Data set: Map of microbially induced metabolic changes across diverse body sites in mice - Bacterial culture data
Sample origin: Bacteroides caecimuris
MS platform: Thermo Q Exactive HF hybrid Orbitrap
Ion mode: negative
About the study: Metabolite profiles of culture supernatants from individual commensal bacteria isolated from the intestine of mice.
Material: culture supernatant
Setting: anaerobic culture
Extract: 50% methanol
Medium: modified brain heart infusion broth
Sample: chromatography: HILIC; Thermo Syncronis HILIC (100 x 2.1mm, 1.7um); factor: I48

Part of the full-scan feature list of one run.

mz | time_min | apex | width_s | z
420.248 | 0.49 | 7.6e5 | 3 | 1
260.058 | 0.50 | 1.5e5 | 3 | 1
89.024 | 0.58 | 9.2e5 | 5 | 1
99.925 | 0.58 | 8.6e5 | 5 | -
112.985 | 0.58 | 7.1e5 | 5 | 1
190.928 | 0.58 | 3.5e5 | 4 | 1
91.003 | 0.58 | 2.9e5 | 6 | 1
146.938 | 0.58 | 2.5e5 | 4 | 1
183.933 | 0.58 | 2.5e5 | 4 | 1
128.035 | 0.58 | 1.8e5 | 4 | 1
133.014 | 0.58 | 1.8e5 | 4 | 1
83.025 | 0.58 | 1.4e5 | 3 | 1
146.923 | 0.58 | 1.4e5 | 3 | -
171.946 | 0.58 | 1.3e5 | 5 | 1
144.045 | 0.64 | 3.0e5 | 4 | 1
130.944 | 0.64 | 1.9e5 | 8 | -
234.819 | 0.64 | 1.4e5 | 4 | -
121.029 | 0.67 | 1.6e6 | 4 | 1
183.933 | 0.68 | 2.5e5 | 3 | -
83.025 | 0.68 | 2.0e5 | 3 | -
134.894 | 0.69 | 7.7e5 | 11 | -
136.891 | 0.69 | 2.5e5 | 5 | -
133.014 | 0.69 | 1.4e5 | 3 | -
128.035 | 0.69 | 1.3e5 | 4 | 1
298.941 | 0.70 | 1.6e6 | 2 | 1
197.807 | 0.70 | 1.1e6 | 9 | 1
195.810 | 0.70 | 8.4e5 | 9 | 1
118.004 | 0.70 | 4.8e5 | 2 | -
312.835 | 0.70 | 2.6e5 | 7 | 1
125.928 | 0.70 | 1.3e5 | 2 | -
136.040 | 0.70 | 1.3e5 | 3 | -
105.960 | 0.71 | 1.9e6 | 3 | -
90.009 | 0.71 | 1.2e6 | 3 | -
234.819 | 0.71 | 5.0e5 | 4 | -
98.939 | 0.71 | 3.9e5 | 5 | -
102.932 | 0.71 | 2.0e5 | 5 | 1
236.816 | 0.71 | 1.5e5 | 4 | -
109.999 | 0.71 | 1.3e5 | 4 | -
105.989 | 0.73 | 1.6e6 | 4 | -
200.858 | 0.73 | 9.3e5 | 4 | -
231.930 | 0.73 | 4.7e5 | 9 | 1
244.847 | 0.73 | 2.9e5 | 4 | -
201.858 | 0.73 | 2.1e5 | 4 | 1
98.949 | 0.73 | 1.3e5 | 4 | -
116.928 | 0.74 | 1.8e6 | 7 | -
96.960 | 0.74 | 2.5e5 | 3 | -
117.928 | 0.74 | 2.1e5 | 7 | -
124.954 | 0.74 | 1.8e5 | 4 | -
130.944 | 0.74 | 1.4e5 | 5 | -
185.924 | 0.75 | 2.4e5 | 4 | -
139.931 | 0.75 | 1.9e5 | 4 | -
85.999 | 0.76 | 5.5e5 | 5 | 1
216.853 | 0.79 | 1.7e5 | 6 | -
316.737 | 0.80 | 1.6e5 | 11 | -
247.808 | 0.80 | 1.4e5 | 4 | -
135.970 | 0.81 | 3.0e5 | 4 | 1
155.873 | 0.81 | 1.5e5 | 4 | -
99.925 | 0.84 | 6.4e5 | 11 | -
145.050 | 0.85 | 1.6e5 | 4 | 1
143.034 | 0.87 | 2.5e5 | 7 | 1
89.024 | 0.92 | 2.3e6 | 5 | 1
161.045 | 0.92 | 2.5e5 | 6 | 1
229.032 | 0.92 | 1.6e5 | 3 | 1
260.969 | 0.92 | 1.5e5 | 4 | 1
200.092 | 0.93 | 8.3e5 | 3 | 1
103.040 | 0.93 | 3.6e5 | 4 | -
91.003 | 0.93 | 2.2e5 | 12 | 1
156.102 | 0.93 | 2.1e5 | 3 | 1
112.985 | 0.94 | 3.4e5 | 10 | 1
197.807 | 0.95 | 4.3e5 | 11 | 1
195.810 | 0.95 | 3.6e5 | 11 | 1
165.040 | 0.98 | 2.1e5 | 5 | 1
234.819 | 0.98 | 1.6e5 | 13 | -
134.894 | 0.99 | 3.6e5 | 38 | -
101.024 | 0.99 | 1.6e5 | 6 | 1
188.949 | 1.04 | 1.8e5 | 6 | 1
171.946 | 1.04 | 1.7e5 | 8 | 1
111.019 | 1.10 | 3.4e6 | 12 | 1
186.076 | 1.13 | 1.3e5 | 13 | -
105.960 | 1.16 | 1.5e5 | 5 | -
312.835 | 1.36 | 1.7e5 | 20 | 1
115.920 | 1.47 | 6.8e6 | 15 | -
116.920 | 1.47 | 7.1e5 | 14 | 1
113.926 | 1.47 | 3.6e5 | 14 | -
173.962 | 1.47 | 2.2e5 | 5 | -
158.045 | 1.48 | 1.4e6 | 5 | 1
114.055 | 1.48 | 6.6e5 | 5 | 1
287.087 | 1.48 | 4.3e5 | 5 | 1
84.009 | 1.48 | 2.3e5 | 4 | -
241.082 | 1.48 | 1.8e5 | 5 | 1
83.025 | 1.48 | 1.7e5 | 8 | -
184.006 | 1.48 | 1.4e5 | 3 | 1
147.066 | 1.49 | 1.2e6 | 6 | 1
186.076 | 1.49 | 1.4e5 | 7 | 1
218.048 | 1.51 | 4.9e5 | 6 | 1
234.112 | 1.51 | 4.1e5 | 6 | 1
105.989 | 1.51 | 2.5e5 | 10 | -
238.107 | 1.51 | 1.6e5 | 6 | 1
61.988 | 1.51 | 1.6e5 | 6 | -
89.024 | 1.52 | 2.3e6 | 10 | 1
